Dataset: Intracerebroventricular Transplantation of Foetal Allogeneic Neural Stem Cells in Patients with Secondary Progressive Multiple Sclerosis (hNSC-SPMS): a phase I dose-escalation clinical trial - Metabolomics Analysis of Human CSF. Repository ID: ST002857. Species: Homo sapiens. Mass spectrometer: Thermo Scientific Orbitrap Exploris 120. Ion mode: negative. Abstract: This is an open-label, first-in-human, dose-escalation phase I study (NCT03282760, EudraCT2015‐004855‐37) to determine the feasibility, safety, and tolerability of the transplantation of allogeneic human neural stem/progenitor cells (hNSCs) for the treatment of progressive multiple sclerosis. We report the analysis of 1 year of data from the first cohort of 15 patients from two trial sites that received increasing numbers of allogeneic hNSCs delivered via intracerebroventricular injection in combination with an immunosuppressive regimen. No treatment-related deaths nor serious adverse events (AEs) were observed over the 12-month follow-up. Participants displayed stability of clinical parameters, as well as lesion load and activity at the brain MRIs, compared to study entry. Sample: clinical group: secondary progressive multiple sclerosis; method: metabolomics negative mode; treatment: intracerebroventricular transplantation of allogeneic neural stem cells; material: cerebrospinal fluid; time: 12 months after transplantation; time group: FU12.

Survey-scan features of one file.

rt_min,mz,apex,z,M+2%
0.65,154.9337,1.4e6,-,-
0.65,262.7840,1.2e6,-,-
0.65,182.9472,9.6e5,-,-
0.65,204.8254,8.1e5,-,-
0.65,202.8283,6.6e5,-,-
0.65,423.0739,1.7e5,-,-
0.65,160.0377,1.2e5,-,-
0.66,115.0037,7.7e5,-,-
0.66,789.4673,1.2e6,-,-
0.66,390.7093,1.1e6,-,-
0.66,787.4701,1.1e6,-,-
0.66,450.6649,5.0e5,-,-
0.66,192.9884,4.1e5,-,-
0.67,508.6236,1.4e6,-,-
0.67,286.7719,1.3e6,-,-
0.67,682.4995,1.2e6,-,-
0.67,332.7508,1.2e6,-,-
0.67,282.7779,1.1e6,-,-
0.67,705.4882,1.1e6,-,-
0.67,624.5407,1.0e6,-,-
0.67,684.4958,8.9e5,-,-
0.67,342.7335,8.2e5,-,-
0.67,912.3371,8.1e5,-,-
0.67,156.8778,7.4e5,-,-
0.67,858.3715,6.5e5,-,-
0.67,568.5791,6.4e5,-,-
0.67,458.6509,6.1e5,-,-
0.67,206.9387,1.2e6,-,-
0.67,260.9791,6.7e5,-,-
0.67,124.9914,6.5e5,-,-
0.67,108.9020,6.1e5,-,-
0.67,110.8990,3.6e5,-,-
0.68,205.0175,5.0e5,-,-
0.68,197.0223,2.4e5,-,-
0.68,200.9726,1.4e6,-,-
0.68,189.0405,1.3e6,-,-
0.68,499.0398,1.2e6,-,-
0.68,267.0721,1.0e6,-,-
0.68,350.9631,8.6e5,-,-
0.68,219.0454,7.9e5,-,-
0.68,321.0180,7.6e5,-,-
0.68,128.0353,6.8e5,-,-
0.68,581.0431,6.4e5,-,-
0.68,275.0539,6.2e5,-,-
0.69,349.0492,1.4e6,-,-
0.69,267.0462,1.2e6,-,-
0.69,690.9938,1.1e6,-,-
0.69,431.0524,1.1e6,-,-
0.69,320.9712,9.1e5,-,-
0.69,403.0834,7.9e5,-,-
0.69,358.9949,7.9e5,-,-
0.69,177.0405,7.7e5,-,-
0.69,402.9740,7.5e5,-,-
0.69,118.0510,7.5e5,-,-
0.69,187.0379,6.7e5,-,-
0.69,200.0540,6.5e5,-,-
0.69,523.0014,6.1e5,-,-
0.69,473.0741,4.8e5,-,-
0.69,484.9770,4.3e5,-,-
0.69,213.0493,4.1e5,-,-
0.69,513.0555,3.9e5,-,-
0.69,618.9365,2.6e5,-,-
0.69,153.0169,1.5e6,-,-
0.69,261.0592,1.5e6,-,-
0.69,88.0404,1.2e6,-,-
0.69,619.0197,1.2e6,-,-
0.69,143.0212,9.5e5,-,-
0.69,309.0680,9.2e5,-,-
0.69,130.0622,8.8e5,-,-
0.69,325.1253,7.0e5,-,-
0.69,391.0711,6.7e5,-,-
0.69,440.9980,6.6e5,-,-
0.69,343.0621,6.4e5,-,-
0.69,797.0415,5.9e5,-,-
0.69,701.0228,5.8e5,-,-
0.69,276.9917,5.6e5,-,-
0.69,821.0032,5.4e5,-,-
0.69,235.0200,5.3e5,-,-
0.69,320.9971,5.3e5,-,-
0.69,724.9840,5.3e5,-,-
0.69,211.0823,5.1e5,-,-
0.69,73.0295,4.8e5,-,-
0.69,159.0299,3.9e5,-,-
0.69,555.0773,3.7e5,-,-
0.69,98.0248,3.5e5,-,-
0.69,903.0058,3.3e5,-,-
0.69,649.0098,3.2e5,-,-
0.69,649.0296,3.1e5,-,-
0.69,170.0434,3.0e5,-,-
0.69,806.9869,2.9e5,-,-
0.69,104.0353,2.0e5,-,-
0.69,236.0653,1.9e5,-,-
0.69,399.0259,1.5e5,-,-
0.69,738.9998,9.7e5,1,-
0.69,154.0622,8.6e5,-,-
0.69,121.0506,8.0e5,-,-
0.69,658.0002,3.5e5,-,-
0.69,577.0098,3.3e5,-,-
0.69,317.0231,3.2e5,-,-
0.69,413.0531,3.0e5,-,-
0.69,507.0685,2.9e5,-,-
0.69,912.9520,1.9e5,-,-
0.70,331.0501,2.5e5,-,-
0.70,256.0593,2.3e5,-,-
0.70,226.9964,1.2e6,-,-
0.70,201.0350,1.2e6,-,-
0.70,85.0295,1.1e6,-,-
0.70,165.0768,9.8e5,-,-
0.70,337.0153,7.1e5,-,-
0.70,245.0641,6.9e5,-,-
0.70,184.0591,6.1e5,-,-
0.70,83.0139,5.6e5,-,-
0.70,183.0275,4.1e5,-,-
0.70,249.0468,3.1e5,-,-
0.70,74.0248,2.4e5,-,-
0.71,111.0088,1.4e6,-,-
0.71,233.0303,1.1e6,-,-
0.71,197.0432,1.1e6,-,-
0.71,145.0143,7.5e5,-,-
0.71,255.0122,6.4e5,-,-
0.71,310.1509,6.2e5,-,-
0.71,148.0438,5.9e5,-,-
0.71,211.0588,5.3e5,-,-
0.71,241.0121,5.3e5,-,-
0.71,353.0724,5.0e5,-,-
0.71,245.0779,4.8e5,-,-
0.71,197.0675,3.4e5,-,-
0.71,130.9442,2.8e5,-,-
0.71,754.9942,2.7e5,-,-
0.71,171.1026,2.1e5,-,-
0.71,253.0929,1.6e5,-,-
0.71,478.9749,1.5e6,1,-
0.71,248.9968,1.5e6,-,-
0.71,560.9779,1.4e6,1,-
0.71,495.0061,9.2e5,1,-
0.71,153.0169,8.9e5,-,-
0.71,164.0717,8.6e5,-,-
0.71,642.9812,7.4e5,-,-
0.71,370.9924,4.0e5,-,-
0.71,398.9875,3.8e5,-,-
0.71,316.9843,3.1e5,-,-
0.71,322.9683,2.9e5,-,-
0.71,712.9835,2.8e5,-,-
0.71,788.9373,2.7e5,-,-
0.71,546.9625,2.6e5,-,-
0.71,332.0035,2.4e5,-,-
0.71,672.9913,2.1e5,-,-
0.71,590.9887,2.0e5,-,-
0.71,836.9978,1.9e5,-,-
0.71,553.0116,1.8e5,-,-
0.71,217.0369,1.7e5,-,-
0.71,740.9787,1.7e5,-,-
0.72,696.9890,1.3e6,1,-
0.72,75.0088,1.2e6,-,-
0.72,591.0249,9.7e5,1,-
0.72,600.9708,7.4e5,-,-
0.72,575.9969,6.6e5,-,-
0.72,666.9423,6.6e5,-,-
0.72,467.0112,5.6e5,-,-
0.72,128.0046,4.7e5,-,-
0.72,538.9647,4.7e5,-,-
0.72,490.9724,4.5e5,-,-
0.72,221.0019,4.3e5,-,-
0.72,246.0748,3.9e5,-,-
0.72,615.9898,3.8e5,-,-
0.72,304.9400,3.5e5,-,-
0.72,386.9429,3.4e5,-,-
0.72,658.9760,2.7e5,-,-
0.72,966.9593,2.5e5,-,-
0.72,549.0145,2.5e5,-,-
0.72,590.9415,2.2e5,-,-
0.72,464.9590,2.0e5,-,-
0.72,678.9394,1.4e5,-,-
0.72,411.9908,7.3e5,-,-
0.72,682.9742,4.5e5,-,-
0.72,624.9319,3.2e5,-,-
0.72,706.9347,3.1e5,-,-
0.72,627.9345,2.8e5,-,-
0.72,596.9368,2.6e5,-,-
0.72,860.9950,2.2e5,-,-
0.72,767.9336,2.2e5,-,-
0.72,156.9650,2.0e5,-,-
0.72,241.0565,1.9e5,-,-
0.73,84.9907,1.4e6,-,-
0.73,232.9655,1.2e6,-,-
0.73,778.9923,5.5e5,1,-
0.73,502.9361,3.4e5,-,-
0.73,408.9692,3.2e5,-,-
0.73,676.9056,2.7e5,-,-
0.73,654.9784,2.3e5,-,-
0.73,576.9520,2.1e5,-,-
0.73,794.9869,1.5e5,-,-
0.73,452.9956,1.5e5,-,-
0.73,504.9515,1.2e5,-,-
0.73,314.9687,9.5e5,-,-
0.73,182.9887,9.2e5,-,-
0.73,518.9674,8.9e5,-,-
0.73,558.9612,4.8e5,-,-
0.73,567.0272,4.0e5,-,-
0.73,288.9893,3.6e5,-,-
